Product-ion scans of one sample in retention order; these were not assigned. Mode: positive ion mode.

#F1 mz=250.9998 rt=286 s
[98.9842 67.2]
[174.9920 100.0]

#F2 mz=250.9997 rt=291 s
[98.9841 68.6]
[116.9946 3.6]
[168.1942 3.1]
[173.1563 3.1]
[174.9920 100.0]

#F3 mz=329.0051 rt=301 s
[98.9842 11.4]
[174.9921 32.3]
[176.9892 14.9]
[195.1225 4.6]
[250.9998 55.1]
[252.0036 8.8]
[252.9968 100.0]

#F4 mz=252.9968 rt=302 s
[68.0540 5.7]
[83.0603 6.9]
[98.9842 100.0]
[110.9233 5.0]
[142.8936 6.1]
[142.9083 4.8]
[160.9383 5.2]
[174.9920 66.1]
[176.9892 62.1]
[186.1253 4.9]
[199.1076 4.9]
[209.1096 6.8]
[223.1704 5.5]
[242.9109 4.8]

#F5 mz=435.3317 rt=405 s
[209.1646 35.2]
[210.1486 15.9]
[226.1910 56.2]
[228.1591 5.4]
[321.2643 3.5]
[322.2482 43.7]
[335.2435 5.5]
[336.2273 100.0]
[417.3214 33.8]

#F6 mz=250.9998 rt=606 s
[57.0703 3.2]
[57.9621 3.2]
[98.9841 70.9]
[150.8532 3.1]
[159.9440 3.4]
[161.8695 3.3]
[174.9920 100.0]
[183.9131 3.1]
[199.0886 3.8]
[199.1051 4.1]
[228.8817 3.5]

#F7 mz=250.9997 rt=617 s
[65.0667 3.5]
[67.9707 3.4]
[98.9842 68.3]
[106.9294 3.6]
[147.8981 3.1]
[160.0002 3.0]
[167.8875 3.5]
[174.9920 100.0]
[199.0959 3.8]
[201.0763 3.0]
[210.0706 3.9]

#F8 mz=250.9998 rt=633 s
[62.0780 3.6]
[65.9226 3.2]
[85.0068 3.5]
[98.9842 66.7]
[114.9231 3.0]
[174.9921 100.0]
[183.0938 3.4]
[184.0373 3.8]
[199.0970 3.6]
[208.7634 3.6]
[209.0991 3.6]
[220.7821 3.8]
[246.8549 3.5]

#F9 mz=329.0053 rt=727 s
[98.9841 11.9]
[174.9920 31.2]
[176.9890 13.2]
[195.1228 3.1]
[199.0870 3.0]
[250.9998 57.8]
[251.9705 3.1]
[252.0036 11.5]
[252.9968 100.0]
[292.1982 3.4]

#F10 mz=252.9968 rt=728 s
[62.0034 5.8]
[67.0230 6.0]
[91.1006 6.2]
[98.9841 100.0]
[153.8361 5.8]
[156.8404 5.5]
[174.9918 70.6]
[176.9890 64.2]
[193.1790 7.4]
[200.1456 5.6]
[239.8999 6.8]

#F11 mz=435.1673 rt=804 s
[267.0591 26.7]
[290.0750 4.9]
[294.1065 12.5]
[308.0317 13.1]
[390.1099 100.0]
[391.1135 13.3]
[391.2843 3.0]

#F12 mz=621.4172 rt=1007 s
[191.8030 3.3]
[228.8806 3.3]
[286.2343 3.1]
[292.9212 3.2]
[293.0784 3.2]
[293.0991 3.3]
[302.6880 3.4]
[329.1228 4.4]
[391.2843 20.5]
[415.1484 3.1]
[418.9512 3.7]
[447.9698 5.7]
[458.4343 3.1]
[472.9595 4.6]
[505.3344 5.0]
[530.7790 3.3]
[563.3787 6.0]
[621.4177 100.0]

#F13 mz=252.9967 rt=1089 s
[98.9841 100.0]
[174.9920 62.4]
[175.9953 5.3]
[176.9889 64.2]

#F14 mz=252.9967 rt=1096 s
[98.9841 100.0]
[162.0814 3.1]
[174.9919 79.5]
[175.9954 7.8]
[176.9890 70.6]
[183.9351 3.3]

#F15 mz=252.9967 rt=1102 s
[76.0173 3.2]
[79.9139 3.1]
[98.9842 100.0]
[108.1488 3.2]
[120.8896 3.2]
[152.1602 3.3]
[174.9921 63.1]
[175.9951 6.1]
[176.9890 68.5]
[235.1730 3.1]

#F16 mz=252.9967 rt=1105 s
[58.9208 3.9]
[83.0602 4.4]
[98.9841 100.0]
[104.9995 3.6]
[105.0025 3.7]
[106.9261 4.6]
[124.9665 3.4]
[127.1556 3.6]
[170.0460 3.5]
[174.9920 70.0]
[175.9949 5.5]
[176.9890 65.3]
[183.2174 3.7]
[208.2389 3.3]
[232.2258 4.0]

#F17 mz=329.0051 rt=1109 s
[98.9841 9.6]
[174.9920 32.6]
[176.9891 14.8]
[250.9998 54.1]
[252.0031 12.2]
[252.9968 100.0]

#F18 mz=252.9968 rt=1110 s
[73.0485 6.0]
[83.0603 7.3]
[98.9842 100.0]
[104.1018 5.4]
[104.8915 5.8]
[124.1347 5.4]
[143.9581 5.6]
[173.9003 7.7]
[174.9920 70.7]
[175.9954 7.6]
[176.9890 75.5]
[182.0207 6.0]
[184.9212 6.1]
[228.8620 7.0]
[242.0781 6.9]

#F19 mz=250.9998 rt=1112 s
[91.0144 3.1]
[98.9842 61.2]
[174.9920 100.0]
[175.0892 3.0]

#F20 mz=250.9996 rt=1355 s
[82.0554 5.4]
[84.9389 5.2]
[95.0306 5.8]
[98.9841 64.8]
[102.1208 5.0]
[122.8891 5.9]
[142.1749 4.6]
[148.0512 5.5]
[167.0394 4.9]
[174.9920 100.0]
[177.1420 5.0]
[203.2300 5.1]
[229.2891 5.2]
[243.7804 5.0]

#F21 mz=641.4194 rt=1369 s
[221.1536 5.1]
[323.1993 3.1]
[391.2843 6.2]
[483.3088 5.1]
[549.3571 100.0]
[563.3884 14.6]
[581.3975 7.8]
[623.4091 21.4]
[624.4146 4.9]

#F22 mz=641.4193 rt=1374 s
[221.1540 8.1]
[364.2410 4.1]
[377.2487 4.1]
[391.2843 5.3]
[483.3118 8.9]
[549.3582 100.0]
[550.3618 31.0]
[563.3891 16.4]
[564.3920 5.7]
[581.3995 7.9]
[623.4103 27.1]
[624.4141 10.1]

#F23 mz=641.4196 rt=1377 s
[221.1531 6.4]
[323.1987 3.1]
[391.2831 5.8]
[483.3090 7.9]
[535.3414 3.0]
[549.3559 100.0]
[563.3865 14.2]
[581.3964 5.6]
[623.4080 22.0]
[624.4120 3.9]

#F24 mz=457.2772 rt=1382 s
[137.9772 5.9]
[140.0957 5.6]
[175.1777 5.7]
[252.0275 9.2]
[256.2316 6.6]
[256.2531 6.6]
[256.2922 7.1]
[292.8449 6.4]
[292.9660 6.0]
[302.7417 5.9]
[313.1613 100.0]
[314.1648 14.2]
[325.3145 5.9]
[341.1138 6.8]
[368.7996 5.8]
[369.2247 35.3]
[370.2279 9.6]
[419.0246 8.3]

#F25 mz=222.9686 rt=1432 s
[98.1281 3.3]
[98.9843 10.9]
[112.9759 3.0]
[124.9999 15.1]
[128.9548 3.8]
[132.1242 3.1]
[140.8996 3.2]
[142.1348 4.1]
[148.8552 3.4]
[148.9227 3.5]
[160.9764 100.0]
[217.0484 3.2]

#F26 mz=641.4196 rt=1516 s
[221.1532 5.3]
[252.0306 3.9]
[256.2532 4.1]
[292.9524 5.1]
[323.1999 4.0]
[329.1841 4.5]
[377.2479 4.0]
[391.2838 15.6]
[448.0552 4.8]
[483.3071 3.6]
[512.4353 3.5]
[535.3375 4.0]
[549.3564 100.0]
[563.3867 15.7]
[564.3900 7.3]
[581.3966 6.2]
[623.4072 28.1]
[624.4087 5.5]

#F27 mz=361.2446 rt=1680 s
[104.9678 15.6]
[122.9782 15.1]
[185.1321 8.4]
[203.1787 16.5]
[236.0611 7.6]
[245.2261 11.7]
[252.0477 7.7]
[269.2258 100.0]
[286.3277 8.3]
[287.2365 40.7]
[288.2372 7.5]
[292.9667 7.8]
[329.2032 9.3]
[335.4100 8.7]
[337.2227 7.7]
[340.7748 7.9]
[343.2332 17.2]
[361.2416 12.9]

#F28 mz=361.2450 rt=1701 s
[102.9270 5.5]
[104.9680 39.0]
[122.9787 17.7]
[157.1004 6.7]
[185.1325 6.7]
[189.1635 11.0]
[199.1470 10.2]
[203.1787 12.1]
[243.2090 7.3]
[245.2257 17.7]
[259.2406 5.5]
[269.2258 100.0]
[287.2363 78.3]
[292.8872 6.7]
[292.9582 5.8]
[329.1999 9.8]
[343.2336 21.2]
[361.2433 34.8]

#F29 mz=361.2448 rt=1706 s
[104.9680 15.9]
[122.9787 16.1]
[175.1480 5.5]
[185.1320 7.8]
[189.1635 8.3]
[199.1473 9.5]
[203.1788 7.8]
[213.1636 5.1]
[245.2258 14.3]
[256.1777 5.1]
[256.2180 5.2]
[269.2259 100.0]
[271.2412 4.9]
[287.2365 57.5]
[292.9188 5.8]
[292.9740 4.9]
[343.2337 23.6]
[361.2442 22.7]

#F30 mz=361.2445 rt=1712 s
[104.9678 30.2]
[122.9786 23.5]
[189.1634 11.3]
[191.9098 7.0]
[199.1488 17.2]
[203.1793 9.7]
[204.0396 7.1]
[245.2254 15.4]
[252.0500 10.0]
[255.7891 7.3]
[256.1482 6.9]
[256.2183 8.3]
[269.2256 100.0]
[287.2364 59.8]
[292.9069 7.6]
[329.2054 8.5]
[343.2336 26.0]
[361.2434 22.1]

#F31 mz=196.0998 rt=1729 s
[116.9632 5.5]
[144.9581 3.8]
[153.0632 11.1]
[162.0687 15.9]
[180.0967 3.1]
[181.0946 100.0]
[189.1020 4.8]
[190.0999 94.6]

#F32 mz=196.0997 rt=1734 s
[116.9631 6.3]
[144.9583 3.3]
[153.0632 14.1]
[162.0685 13.1]
[180.0970 5.0]
[181.0944 100.0]
[189.1020 3.9]
[190.0996 89.1]
[196.1001 4.2]

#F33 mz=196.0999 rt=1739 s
[116.9632 5.1]
[134.9736 3.4]
[153.0634 12.7]
[162.0688 16.3]
[180.0964 4.1]
[181.0947 100.0]
[189.1023 4.6]
[190.0999 98.7]

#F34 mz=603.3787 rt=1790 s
[167.1588 6.0]
[199.1489 7.5]
[256.1837 7.1]
[256.2521 6.9]
[256.3136 6.4]
[293.0266 6.0]
[295.2176 6.5]
[360.2356 6.3]
[363.7047 6.5]
[391.2827 17.3]
[403.0516 6.1]
[433.2480 7.7]
[448.0873 9.9]
[449.2799 100.0]
[450.2815 11.9]
[495.4983 6.0]
[511.3198 14.9]
[547.3161 25.0]

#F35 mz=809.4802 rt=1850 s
[391.2844 4.4]
[517.2758 100.0]
[518.2791 21.4]
[533.2707 62.6]
[534.2738 12.5]
[645.2287 3.6]
[647.4282 3.3]
[723.5514 5.6]

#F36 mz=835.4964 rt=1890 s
[517.2754 100.0]
[518.2789 22.5]
[533.2709 20.7]
[534.2734 4.5]
[543.2908 9.1]
[559.2860 30.9]
[560.2893 8.1]

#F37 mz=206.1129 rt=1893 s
[52.9569 4.8]
[59.0580 5.0]
[63.0283 4.8]
[106.8793 5.9]
[162.0528 5.6]
[163.9865 8.3]
[164.9841 100.0]
[166.0761 5.6]
[169.8525 5.4]
[176.7953 5.0]
[192.1346 5.5]
[201.0964 6.3]

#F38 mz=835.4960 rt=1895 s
[517.2758 100.0]
[518.2791 25.1]
[533.2708 54.9]
[534.2741 12.9]
[543.2914 26.3]
[544.2950 5.9]
[559.2860 31.4]
[560.2892 7.6]

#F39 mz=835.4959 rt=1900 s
[517.2755 100.0]
[518.2789 24.7]
[533.2704 97.6]
[534.2735 21.4]
[543.2910 44.8]
[544.2950 11.2]
[559.2858 30.7]
[560.2898 7.5]
[725.4204 4.4]

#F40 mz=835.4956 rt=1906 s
[517.2758 100.0]
[518.2791 22.0]
[533.2707 86.2]
[534.2737 20.8]
[543.2912 43.1]
[544.2950 10.3]
[559.2863 24.9]
[560.2896 7.0]
[725.4215 5.5]

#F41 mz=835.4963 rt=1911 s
[517.2758 100.0]
[518.2791 23.0]
[533.2708 48.0]
[534.2736 11.6]
[543.2914 26.0]
[544.2951 7.1]
[559.2861 28.6]
[560.2894 6.8]

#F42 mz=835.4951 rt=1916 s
[517.2758 100.0]
[518.2790 24.3]
[533.2706 60.4]
[534.2735 14.5]
[543.2914 32.9]
[544.2947 9.4]
[559.2861 28.1]
[560.2887 8.0]
[685.3892 3.5]
[765.4190 3.5]

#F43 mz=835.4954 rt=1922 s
[517.2758 98.3]
[518.2791 22.0]
[533.2706 100.0]
[534.2741 21.6]
[543.2913 53.5]
[544.2955 13.0]
[559.2859 26.3]
[560.2894 6.7]
[685.3904 5.0]
[765.4152 3.7]

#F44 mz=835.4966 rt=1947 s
[517.2758 100.0]
[518.2796 22.9]
[533.2708 93.4]
[534.2734 22.9]
[543.2914 49.3]
[544.2946 14.3]
[559.2863 18.0]
[560.2920 5.0]
[685.3563 4.4]
[725.3875 3.3]

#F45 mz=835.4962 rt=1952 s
[517.2757 100.0]
[518.2792 24.8]
[533.2707 61.0]
[534.2737 15.5]
[543.2912 32.3]
[544.2950 7.3]
[559.2861 20.8]
[560.2897 5.9]
[685.3537 7.2]

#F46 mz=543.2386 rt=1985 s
[482.2105 6.1]
[483.2163 6.8]
[484.2244 3.0]
[496.1914 9.3]
[511.2125 100.0]
[512.2156 38.0]

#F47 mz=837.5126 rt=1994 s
[517.2773 24.5]
[518.2812 7.1]
[519.2928 100.0]
[520.2961 22.1]
[533.2726 19.8]
[534.2750 5.9]
[535.2890 5.8]
[543.2930 5.5]
[545.3077 8.3]
[559.2879 26.7]
[560.2908 7.4]
[561.3029 5.4]

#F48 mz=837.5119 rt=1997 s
[517.2773 30.6]
[518.2809 9.3]
[519.2928 100.0]
[520.2961 23.0]
[533.2721 30.2]
[534.2754 8.9]
[535.2886 7.3]
[543.2933 6.9]
[545.3085 14.3]
[546.3115 3.5]
[559.2875 28.4]
[560.2910 7.0]
[561.3032 5.7]

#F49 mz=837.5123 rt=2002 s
[517.2774 29.0]
[518.2803 8.0]
[519.2928 100.0]
[520.2963 25.3]
[533.2721 52.9]
[534.2745 12.8]
[535.2886 12.1]
[543.2922 8.2]
[545.3083 22.9]
[546.3121 7.9]
[559.2877 25.3]
[560.2906 7.8]
[561.3032 6.3]
[675.4617 3.4]

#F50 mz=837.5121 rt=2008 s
[517.2773 24.8]
[518.2806 10.8]
[519.2930 100.0]
[520.2966 25.0]
[533.2722 40.0]
[534.2764 7.8]
[535.2894 7.4]
[545.3094 21.8]
[546.3121 5.2]
[559.2879 21.6]
[560.2919 6.9]
[561.3016 6.4]
[645.1994 4.0]

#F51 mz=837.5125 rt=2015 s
[252.0359 5.4]
[256.2921 7.3]
[329.1892 5.3]
[398.8198 5.3]
[448.0657 6.8]
[517.2775 52.6]
[518.2800 16.3]
[519.2933 100.0]
[520.2968 28.0]
[533.2725 58.2]
[534.2767 15.0]
[535.2893 8.9]
[545.3087 32.2]
[546.3138 9.2]
[555.7864 5.6]
[559.2882 21.7]
[560.2925 5.9]
[561.3032 7.7]

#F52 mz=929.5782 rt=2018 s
[591.2606 10.1]
[651.2812 100.0]
[652.2848 14.3]

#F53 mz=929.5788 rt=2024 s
[591.2615 10.9]
[651.2814 100.0]
[652.2851 14.4]

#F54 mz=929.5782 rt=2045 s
[591.2604 10.2]
[651.2813 100.0]
[652.2852 14.4]

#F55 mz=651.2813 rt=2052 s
[503.2447 4.5]
[591.2612 25.0]
[592.2661 4.2]
[609.2709 100.0]
[610.2733 16.3]

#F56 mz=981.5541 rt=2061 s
[517.2783 6.7]
[679.3306 100.0]
[680.3341 29.5]
[705.3461 38.2]
[706.3494 13.6]
[819.5028 11.3]
[820.5063 5.5]

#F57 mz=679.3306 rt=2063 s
[347.0957 7.5]
[405.1378 11.8]
[517.2781 100.0]
[518.2811 22.3]

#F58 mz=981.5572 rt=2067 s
[517.2783 7.8]
[543.2943 3.1]
[679.3306 100.0]
[680.3340 28.3]
[705.3459 36.2]
[706.3494 11.8]
[819.5020 10.2]
[820.5062 5.2]

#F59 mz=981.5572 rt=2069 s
[517.2784 7.4]
[679.3306 100.0]
[680.3340 34.9]
[681.3367 6.5]
[705.3460 37.4]
[706.3492 13.9]
[819.5023 10.9]
[820.5063 5.2]

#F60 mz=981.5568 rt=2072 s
[517.2783 8.1]
[543.2941 3.1]
[679.3304 100.0]
[680.3339 27.6]
[705.3458 38.6]
[706.3494 11.9]
[819.5021 11.6]
[820.5061 4.7]

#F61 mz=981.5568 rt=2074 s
[517.2783 7.6]
[679.3306 100.0]
[680.3340 34.0]
[681.3368 5.9]
[705.3459 38.6]
[706.3492 14.5]
[819.5023 11.2]
[820.5059 5.5]

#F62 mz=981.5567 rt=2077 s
[517.2783 8.6]
[543.2936 3.5]
[679.3306 100.0]
[680.3340 28.8]
[705.3457 39.1]
[706.3492 11.9]
[819.5020 11.4]
[820.5065 5.7]

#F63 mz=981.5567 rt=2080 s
[517.2784 7.3]
[679.3307 100.0]
[680.3340 33.9]
[681.3369 5.9]
[705.3460 36.6]
[706.3491 13.1]
[819.5023 10.7]
[820.5063 5.6]

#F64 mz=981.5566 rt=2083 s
[517.2787 8.3]
[679.3308 100.0]
[680.3342 29.0]
[705.3460 37.1]
[706.3492 12.4]
[819.5027 11.0]
[820.5058 5.2]

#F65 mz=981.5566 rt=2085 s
[517.2787 7.8]
[679.3309 100.0]
[680.3344 34.9]
[681.3365 6.9]
[705.3463 37.4]
[706.3496 14.0]
[819.5024 11.2]
[820.5065 5.7]

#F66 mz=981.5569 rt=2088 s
[517.2784 8.7]
[679.3310 100.0]
[680.3344 29.2]
[705.3464 37.8]
[706.3497 11.0]
[819.5029 11.4]
[820.5066 4.9]

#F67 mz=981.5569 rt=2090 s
[517.2784 6.7]
[679.3307 100.0]
[680.3343 34.8]
[681.3366 6.1]
[705.3461 35.0]
[706.3496 12.7]
[819.5020 10.6]
[820.5065 5.8]

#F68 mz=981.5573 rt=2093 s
[517.2778 7.7]
[543.2952 3.4]
[679.3309 100.0]
[680.3342 27.1]
[705.3462 34.9]
[706.3501 10.3]
[819.5027 9.6]
[820.5077 4.7]
[975.5045 4.4]

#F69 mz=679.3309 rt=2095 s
[329.2059 3.0]
[347.0956 5.3]
[389.4762 6.0]
[405.1378 16.6]
[448.0851 4.1]
[472.9661 3.3]
[517.2782 100.0]
[518.2812 24.1]
[645.2402 4.7]

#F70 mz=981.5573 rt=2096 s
[517.2783 7.0]
[679.3310 100.0]
[680.3343 34.8]
[681.3383 5.6]
[705.3468 35.0]
[706.3503 13.0]
[819.5031 10.2]
[820.5082 4.7]

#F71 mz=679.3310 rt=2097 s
[221.8522 4.3]
[226.9415 4.4]
[252.0446 6.2]
[256.3180 3.8]
[292.9248 6.0]
[329.2009 7.2]
[340.8739 3.9]
[405.1370 10.8]
[428.2322 3.8]
[432.7291 3.9]
[448.0771 6.4]
[516.8502 4.3]
[517.2783 100.0]
[518.2818 22.5]
[542.6661 4.6]
[579.0197 4.5]
[645.2311 7.5]
[653.0004 4.9]

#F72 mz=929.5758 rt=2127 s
[591.2579 10.9]
[651.2786 100.0]
[652.2821 16.0]

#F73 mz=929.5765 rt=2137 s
[591.2586 10.0]
[651.2788 100.0]
[652.2825 18.6]

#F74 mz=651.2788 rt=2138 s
[503.2425 4.2]
[591.2587 23.6]
[592.2620 3.8]
[609.2685 100.0]
[610.2717 15.2]

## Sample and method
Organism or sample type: Fucus serratus
Instrument: LTQ Orbitrap
Sample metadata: material: seaweed tissue extract; extract: ethyl acetate
Title: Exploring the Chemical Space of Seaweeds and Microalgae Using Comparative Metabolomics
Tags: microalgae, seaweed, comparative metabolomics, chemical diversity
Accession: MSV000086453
